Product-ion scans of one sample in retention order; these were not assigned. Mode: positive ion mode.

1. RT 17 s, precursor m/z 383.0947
mz_values = [381.104, 254.155, 223.978, 203.041, 200.028, 191.065, 177.051, 166.006, 164.917, 162.044, 146.013, 140.060, 129.063, 110.062]
intensity_values = [0.05, 0.06, 0.05, 1.00, 0.09, 0.12, 0.09, 0.05, 0.07, 0.10, 0.05, 0.09, 0.05, 0.07]

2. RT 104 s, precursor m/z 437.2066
mz_values = [386.128, 253.833, 245.058, 244.128, 231.148, 227.101, 215.139, 207.946, 203.103, 169.137, 166.065, 147.078, 136.075, 130.051]
intensity_values = [0.07, 0.07, 0.08, 1.00, 0.07, 0.12, 0.11, 0.08, 0.11, 0.15, 0.07, 0.29, 0.20, 0.19]

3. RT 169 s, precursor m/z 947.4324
mz_values = [947.428, 943.469, 733.334, 732.313, 731.319, 713.322, 695.344, 695.289, 630.260, 604.292, 603.291, 472.246, 387.200, 244.130]
intensity_values = [1.00, 0.10, 0.07, 0.16, 0.26, 0.13, 0.09, 0.10, 0.11, 0.11, 0.18, 0.13, 0.11, 0.15]

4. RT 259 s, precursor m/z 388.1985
mz_values = [384.663, 375.664, 369.171, 368.667, 362.172, 359.668, 346.673, 337.141, 320.145, 297.139, 242.095, 171.151, 149.024, 102.059]
intensity_values = [0.51, 0.58, 1.00, 0.56, 0.37, 0.39, 0.52, 0.39, 0.48, 0.88, 0.36, 0.54, 0.51, 0.41]

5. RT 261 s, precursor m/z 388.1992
mz_values = [370.178, 361.329, 328.362, 325.138, 305.156, 246.970, 246.105, 244.157, 217.097, 214.985, 171.153, 167.033, 149.020, 113.108]
intensity_values = [0.52, 0.51, 0.55, 0.49, 0.80, 0.58, 0.50, 0.49, 0.46, 0.51, 0.56, 0.47, 1.00, 0.54]

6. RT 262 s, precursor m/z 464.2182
mz_values = [464.218, 441.780, 408.678, 408.173, 407.675, 395.660, 359.133, 358.723, 358.144, 334.147, 333.156, 299.151, 242.068, 130.070]
intensity_values = [0.63, 0.14, 0.16, 0.63, 1.00, 0.14, 0.15, 0.14, 0.20, 0.14, 0.15, 0.14, 0.15, 0.15]

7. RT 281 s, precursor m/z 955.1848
mz_values = [952.470, 926.507, 905.449, 790.456, 783.741, 772.893, 584.324, 583.332, 473.252, 345.181, 344.181, 245.107, 230.112, 227.100]
intensity_values = [0.11, 0.19, 0.11, 0.10, 0.11, 0.10, 0.09, 0.13, 0.09, 0.26, 1.00, 0.11, 0.15, 0.15]

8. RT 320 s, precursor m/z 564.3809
mz_values = [564.375, 399.409, 393.086, 351.918, 347.168, 342.947, 321.026, 300.944, 245.130, 244.822, 178.925, 151.004, 137.133, 116.068]
intensity_values = [1.00, 0.22, 0.21, 0.22, 0.23, 0.23, 0.22, 0.21, 0.23, 0.26, 0.21, 0.28, 0.22, 0.23]

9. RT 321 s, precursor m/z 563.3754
mz_values = [563.377, 519.108, 502.329, 400.165, 389.073, 364.071, 332.213, 314.957, 207.016, 204.981, 149.014, 131.000, 115.038, 94.065]
intensity_values = [1.00, 0.09, 0.09, 0.08, 0.12, 0.08, 0.09, 0.09, 0.08, 0.10, 0.10, 0.09, 0.10, 0.08]

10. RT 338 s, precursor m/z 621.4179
mz_values = [621.421, 529.166, 512.741, 510.286, 491.045, 453.972, 438.518, 412.793, 393.954, 357.147, 335.020, 331.257, 252.098, 153.041]
intensity_values = [1.00, 0.09, 0.10, 0.10, 0.10, 0.10, 0.10, 0.10, 0.10, 0.09, 0.10, 0.09, 0.10, 0.10]

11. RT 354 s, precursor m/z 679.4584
mz_values = [679.462, 591.037, 521.143, 509.047, 448.057, 446.993, 415.269, 396.902, 364.970, 332.075, 328.228, 310.674, 278.740, 214.126]
intensity_values = [1.00, 0.11, 0.10, 0.10, 0.09, 0.10, 0.09, 0.09, 0.11, 0.09, 0.09, 0.11, 0.09, 0.13]

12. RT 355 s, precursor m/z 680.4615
mz_values = [680.461, 591.022, 492.980, 469.084, 428.995, 367.141, 358.052, 315.158, 277.093, 246.985, 234.963, 211.102, 195.087, 176.046]
intensity_values = [1.00, 0.17, 0.18, 0.16, 0.17, 0.17, 0.18, 0.19, 0.18, 0.16, 0.21, 0.23, 0.20, 0.22]

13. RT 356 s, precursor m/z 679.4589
mz_values = [679.459, 600.045, 597.044, 582.959, 500.156, 436.530, 423.107, 371.063, 368.903, 305.117, 227.191, 184.118, 130.998, 117.091]
intensity_values = [1.00, 0.09, 0.09, 0.08, 0.08, 0.11, 0.08, 0.08, 0.08, 0.08, 0.08, 0.11, 0.08, 0.08]

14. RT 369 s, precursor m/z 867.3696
mz_values = [740.212, 591.669, 483.107, 456.168, 455.167, 454.170, 453.801, 453.252, 453.168, 452.899, 452.115, 437.193, 195.115, 172.030]
intensity_values = [0.02, 0.02, 0.02, 0.03, 0.12, 0.29, 0.02, 0.02, 1.00, 0.02, 0.02, 0.05, 0.03, 0.02]

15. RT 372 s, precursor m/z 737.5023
mz_values = [737.500, 632.101, 495.362, 468.039, 438.197, 437.193, 330.079, 267.053, 243.117, 235.985, 169.016, 147.114, 131.004, 129.100]
intensity_values = [1.00, 0.07, 0.08, 0.09, 0.08, 0.10, 0.08, 0.10, 0.10, 0.09, 0.07, 0.08, 0.09, 0.08]

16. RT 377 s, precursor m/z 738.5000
mz_values = [738.509, 721.095, 719.031, 633.951, 570.011, 548.853, 514.033, 497.173, 475.067, 457.323, 437.210, 219.088, 169.017, 135.083]
intensity_values = [1.00, 0.22, 0.20, 0.30, 0.25, 0.23, 0.24, 0.21, 0.26, 0.21, 0.27, 0.25, 0.20, 0.22]

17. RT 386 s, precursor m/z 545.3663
mz_values = [545.367, 467.105, 432.407, 409.217, 408.426, 396.692, 369.926, 349.003, 344.059, 337.092, 326.013, 324.980, 242.943, 229.158]
intensity_values = [1.00, 0.13, 0.13, 0.14, 0.15, 0.15, 0.13, 0.12, 0.11, 0.16, 0.11, 0.11, 0.12, 0.11]

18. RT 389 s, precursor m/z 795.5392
mz_values = [795.541, 674.976, 667.097, 606.681, 546.791, 536.073, 535.517, 534.864, 487.969, 400.183, 345.983, 169.019, 107.964, 107.088]
intensity_values = [1.00, 0.10, 0.10, 0.09, 0.11, 0.10, 0.12, 0.10, 0.13, 0.10, 0.10, 0.11, 0.12, 0.12]

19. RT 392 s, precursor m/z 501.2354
mz_values = [412.652, 410.189, 409.189, 353.168, 337.163, 336.153, 335.151, 318.190, 318.144, 317.139, 316.097, 290.942, 271.074, 164.934]
intensity_values = [0.15, 0.28, 0.53, 0.55, 0.13, 0.20, 1.00, 0.12, 0.16, 0.23, 0.15, 0.14, 0.12, 0.12]

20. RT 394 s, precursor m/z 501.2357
mz_values = [444.249, 410.191, 409.189, 354.166, 353.164, 336.157, 335.154, 318.148, 317.141, 313.326, 239.972, 233.968, 131.002, 91.055]
intensity_values = [0.13, 0.36, 0.62, 0.17, 0.74, 0.29, 1.00, 0.13, 0.42, 0.16, 0.15, 0.14, 0.28, 0.16]

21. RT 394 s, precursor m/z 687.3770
mz_values = [685.420, 679.347, 649.050, 595.333, 410.189, 409.190, 371.170, 353.159, 351.045, 335.151, 323.160, 317.140, 310.047, 184.795]
intensity_values = [0.10, 0.12, 0.12, 0.31, 0.40, 1.00, 0.12, 0.21, 0.12, 0.32, 0.17, 0.19, 0.11, 0.12]

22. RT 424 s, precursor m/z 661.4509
mz_values = [661.449, 653.617, 551.309, 473.106, 443.201, 437.162, 429.004, 395.193, 343.124, 327.070, 230.113, 222.814, 190.108, 189.027]
intensity_values = [1.00, 0.15, 0.14, 0.12, 0.12, 0.13, 0.12, 0.12, 0.14, 0.12, 0.12, 0.14, 0.13, 0.13]

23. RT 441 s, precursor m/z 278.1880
mz_values = [207.055, 201.154, 178.077, 175.108, 175.066, 150.097, 149.025, 146.062, 141.069, 132.961, 122.030, 121.028, 105.074, 103.052]
intensity_values = [0.10, 0.08, 0.15, 0.08, 0.08, 0.07, 1.00, 0.07, 0.08, 0.09, 0.15, 0.10, 0.09, 0.09]

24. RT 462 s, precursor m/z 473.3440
mz_values = [473.343, 367.137, 364.240, 353.960, 344.882, 259.022, 225.009, 214.015, 175.037, 173.154, 168.983, 156.066, 137.079, 132.098]
intensity_values = [1.00, 0.13, 0.12, 0.12, 0.12, 0.13, 0.12, 0.16, 0.14, 0.14, 0.13, 0.14, 0.13, 0.15]

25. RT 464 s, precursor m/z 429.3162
mz_values = [429.319, 427.283, 378.765, 355.225, 325.148, 324.333, 321.089, 283.884, 282.957, 256.971, 232.052, 225.020, 176.051, 91.054]
intensity_values = [1.00, 0.12, 0.11, 0.15, 0.11, 0.15, 0.13, 0.16, 0.13, 0.12, 0.11, 0.13, 0.15, 0.12]

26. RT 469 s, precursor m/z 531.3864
mz_values = [531.383, 528.488, 472.297, 413.782, 291.209, 289.187, 278.285, 269.870, 260.143, 242.287, 238.035, 224.094, 164.935, 162.133]
intensity_values = [1.00, 0.11, 0.11, 0.10, 0.11, 0.11, 0.13, 0.10, 0.10, 0.09, 0.12, 0.12, 0.11, 0.12]

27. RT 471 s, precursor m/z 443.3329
mz_values = [443.333, 383.364, 334.143, 331.221, 276.960, 266.955, 223.099, 221.975, 202.982, 196.105, 164.117, 127.090, 124.114, 95.049]
intensity_values = [1.00, 0.07, 0.07, 0.07, 0.07, 0.08, 0.08, 0.08, 0.07, 0.07, 0.08, 0.07, 0.08, 0.09]

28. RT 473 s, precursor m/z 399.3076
mz_values = [399.305, 362.365, 356.189, 355.214, 317.254, 311.294, 283.309, 259.124, 238.057, 167.105, 124.127, 121.103, 86.097, 62.095]
intensity_values = [1.00, 0.09, 0.09, 0.09, 0.12, 0.11, 0.11, 0.09, 0.11, 0.13, 0.15, 0.13, 0.19, 0.16]

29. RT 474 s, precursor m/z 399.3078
mz_values = [399.305, 397.366, 397.326, 311.302, 310.962, 291.227, 290.250, 290.105, 283.262, 241.038, 231.049, 156.056, 132.105, 129.073]
intensity_values = [1.00, 0.08, 0.08, 0.10, 0.11, 0.08, 0.06, 0.12, 0.07, 0.09, 0.13, 0.09, 0.09, 0.13]

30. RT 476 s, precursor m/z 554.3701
mz_values = [554.372, 536.139, 530.378, 447.312, 414.281, 377.249, 362.236, 330.957, 313.193, 233.178, 215.142, 175.158, 157.103, 81.076]
intensity_values = [1.00, 0.14, 0.26, 0.16, 0.15, 0.16, 0.16, 0.14, 0.16, 0.18, 0.18, 0.17, 0.21, 0.17]

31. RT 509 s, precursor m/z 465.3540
mz_values = [465.356, 368.341, 366.410, 325.145, 285.216, 239.156, 233.181, 188.945, 186.944, 185.951, 162.124, 151.158, 132.105, 80.949]
intensity_values = [1.00, 0.10, 0.10, 0.11, 0.12, 0.11, 0.13, 0.10, 0.13, 0.11, 0.10, 0.13, 0.14, 0.12]

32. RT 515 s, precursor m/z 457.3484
mz_values = [457.347, 455.343, 415.239, 407.201, 353.223, 291.222, 246.816, 236.923, 233.147, 211.073, 192.864, 176.066, 153.940, 121.026]
intensity_values = [1.00, 0.10, 0.09, 0.08, 0.06, 0.10, 0.08, 0.06, 0.06, 0.06, 0.09, 0.08, 0.07, 0.07]

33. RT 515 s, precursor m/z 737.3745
mz_values = [735.468, 715.217, 680.431, 679.517, 679.416, 677.617, 379.285, 326.214, 323.155, 319.104, 316.170, 196.049, 195.096, 164.007]
intensity_values = [0.28, 0.16, 0.63, 0.16, 1.00, 0.17, 0.14, 0.16, 0.14, 0.14, 0.16, 0.18, 0.14, 0.15]

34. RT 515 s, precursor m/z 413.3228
mz_values = [413.321, 411.399, 410.473, 393.357, 386.074, 352.283, 280.838, 269.022, 263.833, 225.149, 215.253, 189.016, 177.174, 163.143]
intensity_values = [1.00, 0.12, 0.07, 0.07, 0.07, 0.07, 0.07, 0.08, 0.07, 0.06, 0.11, 0.08, 0.09, 0.08]

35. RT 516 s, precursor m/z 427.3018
mz_values = [427.300, 425.287, 423.962, 388.174, 371.176, 334.848, 324.328, 311.112, 301.140, 204.924, 193.033, 158.990, 140.968, 109.116]
intensity_values = [0.36, 1.00, 0.11, 0.09, 0.14, 0.11, 0.16, 0.09, 0.10, 0.10, 0.13, 0.10, 0.10, 0.15]

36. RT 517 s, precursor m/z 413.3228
mz_values = [413.323, 375.796, 356.178, 299.263, 291.162, 229.095, 212.969, 198.187, 172.059, 164.945, 153.053, 144.034, 143.072, 95.087]
intensity_values = [1.00, 0.10, 0.13, 0.12, 0.11, 0.10, 0.10, 0.09, 0.10, 0.10, 0.13, 0.11, 0.12, 0.11]

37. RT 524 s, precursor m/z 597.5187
mz_values = [597.518, 595.380, 341.279, 324.255, 323.271, 279.105, 278.242, 254.115, 239.236, 209.191, 159.074, 133.094, 116.077, 115.086]
intensity_values = [0.16, 0.25, 0.26, 0.31, 0.26, 0.14, 0.17, 0.14, 0.21, 0.14, 0.14, 0.19, 0.24, 1.00]

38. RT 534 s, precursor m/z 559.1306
mz_values = [559.131, 557.380, 556.367, 522.336, 397.349, 388.233, 373.088, 269.860, 267.118, 226.993, 224.070, 223.095, 195.123, 175.053]
intensity_values = [1.00, 0.17, 0.15, 0.14, 0.16, 0.13, 0.20, 0.13, 0.16, 0.13, 0.14, 0.13, 0.14, 0.13]

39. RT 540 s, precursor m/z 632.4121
mz_values = [632.410, 630.426, 630.395, 573.392, 572.394, 521.301, 520.288, 463.254, 463.228, 461.268, 460.263, 319.915, 301.134, 281.789]
intensity_values = [1.00, 0.12, 0.09, 0.16, 0.20, 0.15, 0.18, 0.11, 0.17, 0.12, 0.27, 0.11, 0.10, 0.09]

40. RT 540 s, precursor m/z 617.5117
mz_values = [617.517, 615.587, 614.419, 506.269, 469.361, 445.296, 365.202, 347.235, 346.794, 305.182, 176.070, 161.017, 125.019, 118.085]
intensity_values = [1.00, 0.20, 0.11, 0.12, 0.12, 0.11, 0.16, 0.12, 0.21, 0.12, 0.13, 0.12, 0.14, 0.15]

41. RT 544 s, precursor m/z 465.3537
mz_values = [465.353, 463.349, 463.299, 462.401, 353.232, 352.211, 306.209, 273.070, 198.967, 192.111, 149.096, 131.081, 123.044, 80.877]
intensity_values = [1.00, 0.19, 0.16, 0.17, 0.15, 0.14, 0.13, 0.14, 0.16, 0.14, 0.20, 0.21, 0.13, 0.17]

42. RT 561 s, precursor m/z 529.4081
mz_values = [529.406, 526.913, 494.362, 484.743, 437.240, 391.188, 371.159, 359.295, 354.843, 185.085, 184.852, 168.067, 149.063, 107.088]
intensity_values = [1.00, 0.19, 0.14, 0.13, 0.13, 0.14, 0.13, 0.13, 0.13, 0.31, 0.14, 0.13, 0.12, 0.14]

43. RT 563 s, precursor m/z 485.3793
mz_values = [485.378, 483.435, 483.383, 324.948, 305.204, 303.100, 256.261, 230.076, 184.895, 183.096, 162.052, 140.968, 135.108, 115.967]
intensity_values = [1.00, 0.09, 0.09, 0.09, 0.17, 0.08, 0.08, 0.10, 0.09, 0.13, 0.13, 0.13, 0.14, 0.12]

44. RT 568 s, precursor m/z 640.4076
mz_values = [640.411, 591.357, 363.150, 338.200, 338.116, 336.182, 319.216, 256.039, 213.112, 203.122, 200.117, 181.082, 146.091, 87.046]
intensity_values = [1.00, 0.19, 0.15, 0.16, 0.20, 0.18, 0.22, 0.17, 0.16, 0.48, 0.47, 0.17, 0.17, 0.30]

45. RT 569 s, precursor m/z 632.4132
mz_values = [632.412, 630.399, 572.392, 520.287, 464.318, 460.261, 308.151, 296.916, 293.172, 290.132, 266.137, 262.143, 211.097, 87.044]
intensity_values = [1.00, 0.07, 0.17, 0.14, 0.07, 0.10, 0.17, 0.07, 0.19, 0.10, 0.16, 0.08, 0.10, 0.09]

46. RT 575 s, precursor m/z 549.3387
mz_values = [549.337, 547.387, 546.374, 532.288, 489.317, 376.182, 248.128, 183.065, 166.060, 165.051, 157.081, 137.058, 93.000, 50.991]
intensity_values = [1.00, 0.33, 0.48, 0.21, 0.37, 0.48, 0.21, 0.57, 0.22, 0.49, 0.21, 0.30, 0.24, 0.22]

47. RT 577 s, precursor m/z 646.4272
mz_values = [646.428, 644.410, 642.921, 590.394, 589.367, 586.408, 534.301, 281.156, 262.145, 241.103, 235.155, 234.149, 197.097, 176.143]
intensity_values = [1.00, 0.10, 0.08, 0.08, 0.07, 0.16, 0.12, 0.06, 0.09, 0.07, 0.08, 0.16, 0.06, 0.08]

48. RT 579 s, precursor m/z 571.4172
mz_values = [571.419, 569.371, 569.308, 504.781, 383.278, 240.156, 239.052, 227.197, 215.133, 207.086, 199.131, 177.112, 133.089, 83.050]
intensity_values = [1.00, 0.24, 0.18, 0.14, 0.16, 0.18, 0.18, 0.15, 0.15, 0.14, 0.20, 0.20, 0.22, 0.14]

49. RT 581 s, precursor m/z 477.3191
mz_values = [477.317, 475.369, 475.294, 419.307, 407.167, 366.195, 365.194, 311.293, 267.096, 181.117, 154.057, 153.054, 122.105, 95.084]
intensity_values = [1.00, 0.15, 0.16, 0.12, 0.12, 0.22, 0.38, 0.29, 0.12, 0.10, 0.10, 0.45, 0.10, 0.11]

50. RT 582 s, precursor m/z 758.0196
mz_values = [758.020, 756.467, 755.534, 728.326, 640.979, 617.512, 389.269, 340.175, 280.152, 244.169, 233.169, 186.127, 117.093, 86.094]
intensity_values = [1.00, 0.53, 0.35, 0.26, 0.25, 0.55, 0.29, 0.30, 0.37, 0.30, 0.50, 0.51, 0.33, 0.27]

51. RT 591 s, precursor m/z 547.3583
mz_values = [545.358, 544.822, 529.357, 443.414, 414.269, 413.265, 309.186, 301.141, 219.187, 206.132, 189.130, 181.079, 158.088, 157.083]
intensity_values = [0.10, 0.08, 0.08, 0.09, 0.17, 0.57, 0.08, 0.30, 0.08, 0.08, 0.09, 0.09, 0.09, 1.00]

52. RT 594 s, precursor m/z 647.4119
mz_values = [647.416, 645.441, 587.388, 533.321, 475.262, 413.259, 395.848, 389.035, 326.170, 281.135, 263.124, 235.135, 223.107, 146.896]
intensity_values = [1.00, 0.22, 0.21, 0.17, 0.16, 0.21, 0.15, 0.16, 0.17, 0.21, 0.37, 0.23, 0.18, 0.18]

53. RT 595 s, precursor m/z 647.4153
mz_values = [647.412, 645.441, 607.490, 587.394, 475.262, 415.249, 281.139, 277.000, 263.126, 260.133, 245.114, 235.155, 235.132, 199.111]
intensity_values = [1.00, 0.18, 0.09, 0.09, 0.14, 0.09, 0.09, 0.10, 0.18, 0.10, 0.14, 0.09, 0.15, 0.09]

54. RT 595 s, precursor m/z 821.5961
mz_values = [821.592, 819.662, 762.528, 706.480, 496.810, 448.747, 431.234, 404.215, 386.993, 377.019, 308.146, 177.182, 177.114, 91.066]
intensity_values = [1.00, 0.26, 0.22, 0.17, 0.18, 0.13, 0.17, 0.14, 0.15, 0.16, 0.13, 0.13, 0.14, 0.14]

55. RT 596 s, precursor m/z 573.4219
mz_values = [573.424, 465.253, 462.302, 461.301, 460.262, 400.243, 359.229, 348.141, 331.232, 248.129, 248.091, 247.102, 193.117, 177.089]
intensity_values = [1.00, 0.11, 0.19, 0.12, 0.14, 0.11, 0.15, 0.11, 0.09, 0.23, 0.09, 0.26, 0.09, 0.21]

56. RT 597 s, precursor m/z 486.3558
mz_values = [486.354, 483.363, 404.403, 374.288, 374.230, 327.196, 307.170, 247.079, 234.193, 200.104, 195.061, 151.816, 143.877, 107.087]
intensity_values = [1.00, 0.20, 0.14, 0.15, 0.45, 0.15, 0.14, 0.13, 0.13, 0.13, 0.12, 0.15, 0.12, 0.15]

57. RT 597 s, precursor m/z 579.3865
mz_values = [579.384, 577.371, 576.902, 523.320, 521.309, 476.329, 468.250, 467.264, 465.246, 386.157, 281.172, 197.064, 137.082, 105.074]
intensity_values = [1.00, 0.33, 0.05, 0.08, 0.08, 0.05, 0.07, 0.11, 0.13, 0.05, 0.06, 0.06, 0.05, 0.06]

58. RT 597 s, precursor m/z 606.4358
mz_values = [606.438, 604.449, 604.406, 603.408, 434.290, 337.180, 336.181, 323.159, 294.164, 277.160, 276.159, 258.148, 235.130, 171.109]
intensity_values = [1.00, 0.29, 0.25, 0.33, 0.37, 0.41, 0.53, 0.24, 0.30, 0.43, 0.97, 0.63, 0.66, 0.31]

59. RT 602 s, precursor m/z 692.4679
mz_values = [692.466, 690.516, 689.513, 689.442, 633.450, 632.449, 631.415, 611.459, 610.470, 580.340, 551.498, 521.323, 274.165, 228.085]
intensity_values = [1.00, 0.55, 0.95, 0.15, 0.15, 0.43, 0.14, 0.13, 0.16, 0.19, 0.22, 0.14, 0.13, 0.12]

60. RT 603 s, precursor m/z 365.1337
mz_values = [363.160, 338.141, 334.215, 324.332, 318.093, 215.124, 184.888, 183.183, 164.007, 162.050, 148.915, 143.079, 101.061]
intensity_values = [0.56, 1.00, 0.61, 0.76, 0.41, 0.81, 0.76, 0.83, 0.93, 0.70, 0.89, 0.74, 0.77]

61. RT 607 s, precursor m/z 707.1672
mz_values = [707.169, 661.212, 607.402, 572.468, 447.127, 359.025, 357.065, 288.003, 285.016, 281.045, 260.201, 225.061, 170.021, 87.043]
intensity_values = [1.00, 0.18, 0.21, 0.15, 0.16, 0.30, 0.45, 0.15, 0.20, 0.15, 0.16, 0.20, 0.14, 0.17]

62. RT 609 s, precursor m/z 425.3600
mz_values = [425.360, 422.033, 388.661, 381.273, 381.145, 379.273, 353.191, 258.271, 244.896, 239.126, 236.829, 199.137, 197.193, 184.166]
intensity_values = [1.00, 0.03, 0.03, 0.04, 0.03, 0.04, 0.03, 0.03, 0.03, 0.04, 0.03, 0.04, 0.03, 0.03]

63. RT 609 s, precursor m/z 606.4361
mz_values = [606.435, 603.403, 546.417, 435.296, 434.287, 388.285, 324.167, 323.168, 322.165, 304.156, 277.160, 276.159, 263.125, 258.150]
intensity_values = [0.18, 0.14, 0.13, 0.08, 0.30, 0.10, 0.09, 0.26, 1.00, 0.23, 0.08, 0.30, 0.09, 0.08]

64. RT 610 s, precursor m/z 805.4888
mz_values = [676.376, 637.304, 581.240, 565.233, 563.233, 528.299, 527.302, 472.242, 471.238, 416.178, 415.281, 415.176, 323.183, 267.123]
intensity_values = [0.15, 0.19, 0.35, 0.16, 0.26, 0.44, 0.80, 0.41, 1.00, 0.15, 0.20, 0.51, 0.16, 0.17]

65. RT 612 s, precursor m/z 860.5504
mz_values = [860.550, 858.534, 581.244, 563.419, 563.226, 528.328, 527.294, 416.193, 415.173, 369.794, 342.771, 342.176, 267.122, 206.141]
intensity_values = [1.00, 0.13, 0.16, 0.08, 0.08, 0.07, 0.13, 0.09, 0.13, 0.07, 0.07, 0.07, 0.07, 0.07]

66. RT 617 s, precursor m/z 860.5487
mz_values = [860.548, 858.552, 857.568, 856.574, 815.529, 778.202, 581.233, 517.327, 441.282, 416.290, 409.266, 267.121, 119.036, 115.076]
intensity_values = [1.00, 0.27, 0.25, 0.29, 0.22, 0.21, 0.21, 0.24, 0.21, 0.24, 0.25, 0.23, 0.20, 0.23]

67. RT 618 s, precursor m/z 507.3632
mz_values = [507.364, 505.350, 504.294, 489.248, 429.683, 415.215, 396.232, 395.242, 393.223, 372.163, 371.156, 193.043, 155.074, 145.917]
intensity_values = [1.00, 0.26, 0.15, 0.11, 0.11, 0.13, 0.12, 0.14, 0.16, 0.11, 0.12, 0.13, 0.13, 0.10]

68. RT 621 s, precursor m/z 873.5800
mz_values = [873.574, 813.552, 679.027, 626.027, 484.839, 388.241, 372.175, 345.725, 312.246, 297.002, 215.142, 186.133, 117.089, 99.081]
intensity_values = [1.00, 0.23, 0.18, 0.16, 0.15, 0.16, 0.14, 0.18, 0.18, 0.15, 0.16, 0.17, 0.15, 0.16]

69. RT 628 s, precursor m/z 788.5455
mz_values = [788.543, 787.022, 786.519, 786.013, 785.518, 728.513, 727.522, 631.782, 593.409, 553.732, 533.345, 346.228, 308.953, 130.161]
intensity_values = [1.00, 0.48, 0.39, 0.90, 0.32, 0.22, 0.23, 0.16, 0.25, 0.17, 0.16, 0.17, 0.19, 0.20]

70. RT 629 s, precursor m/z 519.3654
mz_values = [519.365, 517.422, 517.352, 516.350, 470.321, 408.246, 407.241, 363.843, 358.384, 353.183, 331.214, 323.299, 211.085, 149.132]
intensity_values = [1.00, 0.08, 0.20, 0.10, 0.09, 0.09, 0.24, 0.08, 0.07, 0.07, 0.08, 0.07, 0.07, 0.07]

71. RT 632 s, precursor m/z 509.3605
mz_values = [509.361, 507.327, 506.336, 468.307, 464.541, 397.237, 385.177, 372.158, 289.100, 277.289, 247.054, 184.985, 171.109, 107.983]
intensity_values = [1.00, 0.25, 0.15, 0.19, 0.16, 0.30, 0.13, 0.13, 0.14, 0.13, 0.13, 0.13, 0.14, 0.13]

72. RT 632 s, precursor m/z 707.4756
mz_values = [707.472, 705.514, 705.454, 705.111, 704.970, 704.451, 663.449, 646.462, 608.383, 596.347, 595.352, 564.495, 494.341, 260.169]
intensity_values = [1.00, 0.15, 0.26, 0.11, 0.18, 0.18, 0.15, 0.21, 0.11, 0.12, 0.19, 0.12, 0.14, 0.12]

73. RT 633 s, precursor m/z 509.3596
mz_values = [509.362, 507.331, 398.235, 397.226, 371.171, 360.023, 253.259, 253.096, 241.218, 195.121, 175.954, 145.103, 133.092, 106.965]
intensity_values = [1.00, 0.20, 0.18, 0.28, 0.21, 0.09, 0.09, 0.10, 0.09, 0.10, 0.10, 0.08, 0.10, 0.10]

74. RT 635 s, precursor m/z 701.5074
mz_values = [701.506, 699.551, 699.468, 699.212, 698.981, 698.457, 591.409, 591.361, 589.386, 459.317, 215.142, 170.096, 159.141, 157.122]
intensity_values = [1.00, 0.07, 0.16, 0.06, 0.06, 0.09, 0.08, 0.06, 0.11, 0.08, 0.06, 0.07, 0.06, 0.06]

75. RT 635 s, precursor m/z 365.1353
mz_values = [324.332, 316.147, 284.304, 240.924, 227.021, 226.946, 184.887, 183.186, 183.067, 144.142, 126.169, 95.086, 82.943, 80.945]
intensity_values = [0.72, 0.48, 0.65, 0.65, 0.93, 0.71, 1.00, 0.90, 0.58, 0.71, 0.55, 0.90, 0.78, 0.67]

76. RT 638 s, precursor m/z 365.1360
mz_values = [363.320, 363.192, 351.123, 284.289, 251.201, 185.897, 184.170, 140.068, 128.966]
intensity_values = [1.00, 0.56, 0.64, 0.55, 0.24, 0.43, 0.72, 0.38, 0.57]

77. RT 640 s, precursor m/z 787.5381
mz_values = [787.544, 786.016, 785.508, 785.210, 755.771, 727.503, 617.508, 529.058, 469.335, 371.162, 311.108, 237.842, 215.144, 87.045]
intensity_values = [1.00, 0.38, 0.48, 0.21, 0.14, 0.16, 0.17, 0.16, 0.16, 0.16, 0.19, 0.16, 0.14, 0.17]

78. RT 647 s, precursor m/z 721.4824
mz_values = [721.485, 719.464, 719.407, 718.429, 661.467, 555.200, 467.187, 408.249, 285.093, 267.083, 266.760, 265.142, 265.075, 229.167]
intensity_values = [0.99, 1.00, 0.25, 0.21, 0.17, 0.17, 0.16, 0.17, 0.16, 0.23, 0.19, 0.19, 0.25, 0.17]

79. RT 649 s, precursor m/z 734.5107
mz_values = [734.518, 650.997, 622.398, 436.206, 412.115, 381.188, 349.178, 331.793, 251.088, 226.952, 206.141, 205.111, 187.151, 158.968]
intensity_values = [1.00, 0.15, 0.14, 0.18, 0.16, 0.15, 0.19, 0.15, 0.15, 0.21, 0.16, 0.16, 0.17, 0.15]

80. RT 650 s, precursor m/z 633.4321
mz_values = [633.434, 631.422, 585.529, 522.307, 521.305, 516.091, 433.069, 352.324, 272.152, 218.156, 211.001, 196.061, 161.054, 135.120]
intensity_values = [1.00, 0.14, 0.09, 0.21, 0.31, 0.08, 0.08, 0.08, 0.07, 0.08, 0.08, 0.08, 0.08, 0.07]

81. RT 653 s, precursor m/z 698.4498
mz_values = [698.440, 659.332, 645.362, 565.568, 545.362, 487.312, 406.252, 302.699, 243.942, 225.833, 204.137, 190.912, 157.123, 117.097]
intensity_values = [0.91, 0.51, 0.55, 0.51, 0.60, 0.53, 0.65, 0.63, 0.62, 0.67, 0.61, 0.51, 1.00, 0.53]

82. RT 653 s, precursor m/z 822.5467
mz_values = [822.544, 820.554, 819.639, 819.538, 762.513, 618.518, 524.371, 283.113, 279.115, 261.170, 235.101, 226.949, 223.138, 130.100]
intensity_values = [1.00, 0.80, 0.26, 0.42, 0.31, 0.37, 0.33, 0.47, 0.25, 0.26, 0.26, 0.29, 0.28, 0.28]

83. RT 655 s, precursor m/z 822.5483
mz_values = [820.572, 819.526, 818.586, 761.518, 760.521, 486.361, 446.280, 379.185, 365.134, 315.145, 273.186, 261.126, 229.141, 186.120]
intensity_values = [0.90, 1.00, 0.49, 0.30, 0.45, 0.29, 0.29, 0.34, 0.48, 0.38, 0.34, 0.30, 0.35, 0.34]

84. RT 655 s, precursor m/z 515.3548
mz_values = [515.358, 513.416, 469.322, 457.371, 404.212, 387.240, 341.308, 287.093, 283.262, 280.995, 275.280, 272.979, 197.120, 176.070]
intensity_values = [1.00, 0.14, 0.10, 0.09, 0.12, 0.10, 0.12, 0.12, 0.14, 0.09, 0.12, 0.10, 0.11, 0.08]

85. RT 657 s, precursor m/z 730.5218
mz_values = [730.522, 729.021, 728.509, 727.976, 727.461, 686.443, 618.394, 617.513, 264.186, 237.076, 218.920, 181.123, 177.113, 157.121]
intensity_values = [1.00, 0.13, 0.42, 0.19, 0.23, 0.29, 0.21, 0.10, 0.10, 0.11, 0.10, 0.10, 0.10, 0.17]

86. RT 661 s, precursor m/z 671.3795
mz_values = [671.380, 669.505, 669.434, 609.239, 549.490, 522.431, 374.906, 355.270, 354.337, 277.211, 212.088, 158.962, 96.920, 82.948]
intensity_values = [1.00, 0.20, 0.21, 0.16, 0.16, 0.15, 0.14, 0.14, 0.17, 0.16, 0.16, 0.20, 0.17, 0.16]

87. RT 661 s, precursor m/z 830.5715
mz_values = [830.580, 828.571, 826.615, 660.484, 456.702, 413.293, 369.223, 297.145, 291.243, 244.165, 233.909, 186.124, 175.143, 99.027]
intensity_values = [1.00, 0.14, 0.10, 0.09, 0.09, 0.10, 0.09, 0.09, 0.10, 0.09, 0.17, 0.10, 0.10, 0.13]

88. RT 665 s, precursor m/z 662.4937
mz_values = [662.496, 660.448, 659.530, 588.511, 551.380, 495.330, 476.475, 438.253, 420.300, 409.366, 366.201, 310.986, 216.912, 148.944]
intensity_values = [1.00, 0.16, 0.14, 0.14, 0.15, 0.15, 0.15, 0.15, 0.14, 0.14, 0.14, 0.13, 0.15, 0.14]

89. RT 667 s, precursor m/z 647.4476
mz_values = [647.446, 645.485, 536.330, 535.321, 475.304, 350.156, 322.164, 304.159, 263.125, 245.114, 229.070, 212.069, 211.059, 193.047]
intensity_values = [1.00, 0.11, 0.11, 0.10, 0.10, 0.12, 0.14, 0.10, 0.09, 0.09, 0.13, 0.12, 0.28, 0.30]

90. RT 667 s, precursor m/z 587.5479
mz_values = [587.546, 585.518, 585.387, 584.389, 517.388, 502.440, 493.753, 432.292, 342.358, 298.027, 273.192, 247.157, 221.117, 216.138]
intensity_values = [1.00, 0.17, 0.10, 0.11, 0.11, 0.10, 0.11, 0.10, 0.12, 0.10, 0.10, 0.10, 0.11, 0.11]

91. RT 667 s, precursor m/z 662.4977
mz_values = [662.496, 659.521, 580.486, 550.372, 510.559, 489.350, 439.309, 420.300, 381.079, 369.190, 364.977, 336.173, 157.108, 144.079]
intensity_values = [1.00, 0.15, 0.10, 0.28, 0.14, 0.14, 0.10, 0.11, 0.10, 0.09, 0.11, 0.10, 0.10, 0.11]

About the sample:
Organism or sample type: Pseudomonas aeruginosa
Acquired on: maXis
Preparation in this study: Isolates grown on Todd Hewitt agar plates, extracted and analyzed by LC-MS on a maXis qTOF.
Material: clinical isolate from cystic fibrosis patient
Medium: Todd Hewitt agar
Project: CF Strains Todd Hewitt Agar
Accession: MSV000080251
